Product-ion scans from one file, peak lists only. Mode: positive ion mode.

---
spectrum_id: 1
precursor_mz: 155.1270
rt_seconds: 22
mz: [90.095,137.104,155.127]
rel_int: [1000,936,631]

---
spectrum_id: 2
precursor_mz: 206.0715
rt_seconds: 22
mz: [206.072,189.100]
rel_int: [1000,32]

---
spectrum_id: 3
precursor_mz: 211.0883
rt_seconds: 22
mz: [211.088,211.035,211.130,211.141]
rel_int: [1000,7,7,7]

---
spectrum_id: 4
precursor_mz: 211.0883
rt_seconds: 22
mz: [211.088,211.130]
rel_int: [1000,16]

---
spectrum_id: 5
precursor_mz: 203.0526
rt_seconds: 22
mz: [203.053]
rel_int: [1000]

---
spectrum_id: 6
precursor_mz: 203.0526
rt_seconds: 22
mz: [203.053,203.082]
rel_int: [1000,198]

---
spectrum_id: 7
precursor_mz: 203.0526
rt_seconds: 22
mz: [203.083,203.053,203.184]
rel_int: [1000,389,385]

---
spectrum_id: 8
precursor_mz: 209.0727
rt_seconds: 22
mz: [209.073,147.045]
rel_int: [1000,9]

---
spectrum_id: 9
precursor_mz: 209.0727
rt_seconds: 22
mz: [209.073,209.115]
rel_int: [1000,70]

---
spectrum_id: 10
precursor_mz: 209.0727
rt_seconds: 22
mz: [209.073,209.110]
rel_int: [1000,109]

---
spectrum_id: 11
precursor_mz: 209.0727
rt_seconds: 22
mz: [209.073]
rel_int: [1000]

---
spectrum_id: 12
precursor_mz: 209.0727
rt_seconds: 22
mz: [209.073]
rel_int: [1000]

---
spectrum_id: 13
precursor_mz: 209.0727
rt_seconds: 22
mz: [209.073]
rel_int: [1000]

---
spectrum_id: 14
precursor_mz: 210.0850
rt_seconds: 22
mz: [143.072,174.086,192.096,123.011,150.086,130.069,88.076,132.075,88.058]
rel_int: [1000,357,321,275,268,238,229,196,105]

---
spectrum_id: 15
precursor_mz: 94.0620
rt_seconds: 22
mz: [47.053,94.062]
rel_int: [1000,496]

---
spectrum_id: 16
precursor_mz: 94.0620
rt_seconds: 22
mz: [47.053,94.062]
rel_int: [1000,506]

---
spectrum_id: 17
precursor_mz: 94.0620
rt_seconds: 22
mz: [47.053,94.062]
rel_int: [1000,523]

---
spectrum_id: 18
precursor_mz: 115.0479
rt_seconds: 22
mz: [115.048,97.024,98.021,70.042,97.037]
rel_int: [1000,37,36,26,9]

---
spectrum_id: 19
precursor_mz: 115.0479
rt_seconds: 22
mz: [115.048,98.021,97.024,70.042,97.037]
rel_int: [1000,39,36,26,9]

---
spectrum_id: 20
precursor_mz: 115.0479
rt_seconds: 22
mz: [115.048,97.024,98.021,70.042,97.036]
rel_int: [1000,41,38,25,9]

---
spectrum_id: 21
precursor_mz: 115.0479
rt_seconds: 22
mz: [115.048,98.021,97.024,70.042]
rel_int: [1000,44,39,26]

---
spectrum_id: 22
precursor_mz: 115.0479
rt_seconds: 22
mz: [115.048,98.021,97.024,70.042]
rel_int: [1000,40,40,31]

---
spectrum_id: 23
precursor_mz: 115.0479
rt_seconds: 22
mz: [115.048,98.021,97.024,70.042]
rel_int: [1000,50,41,33]

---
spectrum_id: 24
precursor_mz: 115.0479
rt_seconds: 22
mz: [115.048,97.024,98.021]
rel_int: [1000,44,44]

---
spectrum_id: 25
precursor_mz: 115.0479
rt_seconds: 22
mz: [115.048,98.021,97.024]
rel_int: [1000,45,41]

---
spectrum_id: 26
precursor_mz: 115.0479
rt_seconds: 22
mz: [115.048]
rel_int: [1000]

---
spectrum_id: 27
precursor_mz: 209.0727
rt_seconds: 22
mz: [209.073,147.045]
rel_int: [1000,15]

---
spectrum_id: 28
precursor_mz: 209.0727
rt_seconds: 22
mz: [209.073,143.072]
rel_int: [1000,12]

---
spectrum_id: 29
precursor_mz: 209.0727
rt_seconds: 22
mz: [209.073,209.115]
rel_int: [1000,71]

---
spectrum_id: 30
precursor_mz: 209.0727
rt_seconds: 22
mz: [209.073,209.111]
rel_int: [1000,103]

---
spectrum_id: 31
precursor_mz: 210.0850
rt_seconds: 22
mz: [210.085,143.072]
rel_int: [1000,47]

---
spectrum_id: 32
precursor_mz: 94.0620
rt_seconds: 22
mz: [47.053,94.062]
rel_int: [1000,528]

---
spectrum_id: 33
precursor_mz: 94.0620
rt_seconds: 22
mz: [47.053,94.062]
rel_int: [1000,514]

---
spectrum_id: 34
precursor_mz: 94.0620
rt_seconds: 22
mz: [47.053,94.062]
rel_int: [1000,528]

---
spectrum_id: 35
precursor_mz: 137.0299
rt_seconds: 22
mz: [137.030,90.095,118.943,90.948,74.953]
rel_int: [1000,46,20,9,7]

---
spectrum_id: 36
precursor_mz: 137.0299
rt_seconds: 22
mz: [137.030,90.095]
rel_int: [1000,51]

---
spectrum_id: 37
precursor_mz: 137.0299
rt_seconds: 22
mz: [137.030,90.095]
rel_int: [1000,203]

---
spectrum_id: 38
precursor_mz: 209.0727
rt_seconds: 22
mz: [202.078,115.048,209.073,141.047,137.030,185.127,122.084,203.081,154.074,94.062,117.048,125.076,139.055]
rel_int: [1000,308,257,230,103,98,93,72,42,36,29,28,22]

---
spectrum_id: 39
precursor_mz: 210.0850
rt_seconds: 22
mz: [202.078,115.048,137.030,185.127,122.084,203.081,94.062,117.048,125.076,210.085]
rel_int: [1000,308,103,98,93,72,36,29,28,25]

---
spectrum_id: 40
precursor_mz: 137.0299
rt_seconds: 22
mz: [115.048,137.030,122.084,94.062,117.048,125.076,110.057,116.051]
rel_int: [1000,334,303,116,96,91,34,33]
